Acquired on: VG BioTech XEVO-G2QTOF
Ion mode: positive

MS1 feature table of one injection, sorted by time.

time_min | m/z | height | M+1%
10.98 | 163.041 | 2.3e2 | -
10.98 | 678.484 | 1.2e2 | -
11.00 | 88.508 | 3.3e2 | -
11.00 | 295.227 | 2.3e2 | -
11.00 | 283.910 | 2.3e2 | -
11.00 | 614.489 | 2.1e2 | -
11.00 | 199.168 | 1.9e2 | -
11.00 | 112.520 | 1.5e2 | -
11.04 | 356.349 | 2.9e2 | -
11.04 | 391.282 | 2.5e2 | -
11.04 | 149.027 | 2.4e2 | -
11.04 | 350.185 | 1.9e2 | -
11.04 | 293.211 | 1.8e2 | -
11.04 | 140.993 | 1.6e2 | -
11.04 | 91.502 | 1.6e2 | -
11.04 | 163.035 | 1.3e2 | -
11.05 | 794.244 | 3.7e2 | -
11.05 | 172.957 | 3.4e2 | -
11.05 | 393.222 | 2.9e2 | -
11.05 | 437.185 | 2.8e2 | -
11.05 | 139.964 | 2.4e2 | -
11.05 | 146.977 | 1.9e2 | -
11.07 | 97.968 | 2.3e2 | -
11.07 | 136.021 | 1.7e2 | -
11.07 | 174.955 | 1.6e2 | -
11.07 | 205.013 | 1.3e2 | -
11.09 | 170.985 | 4.0e2 | -
11.09 | 289.142 | 2.4e2 | -
11.09 | 163.990 | 2.3e2 | -
11.09 | 350.170 | 2.0e2 | -
11.09 | 702.539 | 1.8e2 | -
11.09 | 349.182 | 1.5e2 | -
11.09 | 182.958 | 1.4e2 | -
11.09 | 365.163 | 1.4e2 | -
11.09 | 170.097 | 1.4e2 | -
11.09 | 383.189 | 1.2e2 | -
11.10 | 109.520 | 4.1e2 | -
11.10 | 235.178 | 3.1e2 | -
11.10 | 287.891 | 3.0e2 | -
11.10 | 611.315 | 2.9e2 | -
11.10 | 124.085 | 2.5e2 | -
11.10 | 139.985 | 1.7e2 | -
11.10 | 142.991 | 1.5e2 | -
11.10 | 158.153 | 1.5e2 | -
11.10 | 212.161 | 1.4e2 | -
11.10 | 284.333 | 1.3e2 | -
11.10 | 191.960 | 1.1e2 | -
11.12 | 142.097 | 2.1e2 | -
11.12 | 282.902 | 2.0e2 | -
11.16 | 140.996 | 3.2e2 | -
11.16 | 186.981 | 3.1e2 | -
11.16 | 141.982 | 1.5e2 | -
11.17 | 254.152 | 3.2e2 | -
11.17 | 139.990 | 2.3e2 | -
11.17 | 367.190 | 2.0e2 | -
11.17 | 182.187 | 1.4e2 | -
11.17 | 145.986 | 1.3e2 | -
11.19 | 154.994 | 3.0e2 | -
11.19 | 251.182 | 2.4e2 | -
11.19 | 270.286 | 1.7e2 | -
11.19 | 335.195 | 1.7e2 | -
11.19 | 672.524 | 1.5e2 | -
11.19 | 212.017 | 1.5e2 | -
11.19 | 113.018 | 1.3e2 | -
11.21 | 441.224 | 3.9e2 | 45
11.21 | 496.413 | 1.6e2 | -
11.21 | 256.261 | 1.5e2 | -
11.21 | 605.403 | 1.4e2 | -
11.21 | 129.106 | 1.4e2 | -
11.22 | 202.181 | 4.0e2 | -
11.22 | 70.064 | 2.0e2 | -
11.22 | 279.095 | 1.4e2 | -
11.24 | 198.150 | 2.9e2 | -
11.24 | 212.129 | 2.7e2 | -
11.24 | 279.235 | 2.4e2 | -
11.24 | 136.019 | 1.5e2 | -
11.24 | 649.434 | 1.5e2 | -
11.26 | 153.138 | 4.2e2 | -
11.26 | 473.329 | 1.6e2 | -
11.26 | 503.344 | 1.2e2 | -
11.29 | 104.106 | 4.5e2 | -
11.29 | 143.123 | 4.2e2 | -
11.29 | 421.249 | 3.3e2 | -
11.29 | 235.135 | 1.9e2 | -
11.29 | 279.097 | 1.5e2 | -
11.29 | 234.960 | 1.4e2 | -
11.29 | 170.093 | 1.3e2 | -
11.29 | 91.504 | 1.1e2 | -
11.31 | 339.341 | 4.4e2 | -
11.31 | 131.534 | 1.3e2 | -
11.33 | 354.410 | 3.7e2 | -
11.33 | 129.111 | 2.3e2 | -
11.33 | 525.224 | 2.1e2 | -
11.33 | 109.522 | 2.0e2 | -
11.33 | 142.093 | 1.5e2 | -
11.33 | 130.121 | 1.2e2 | -
11.34 | 112.085 | 3.6e2 | -
11.34 | 186.978 | 3.0e2 | -
11.34 | 277.102 | 1.7e2 | -
11.34 | 353.210 | 1.6e2 | -
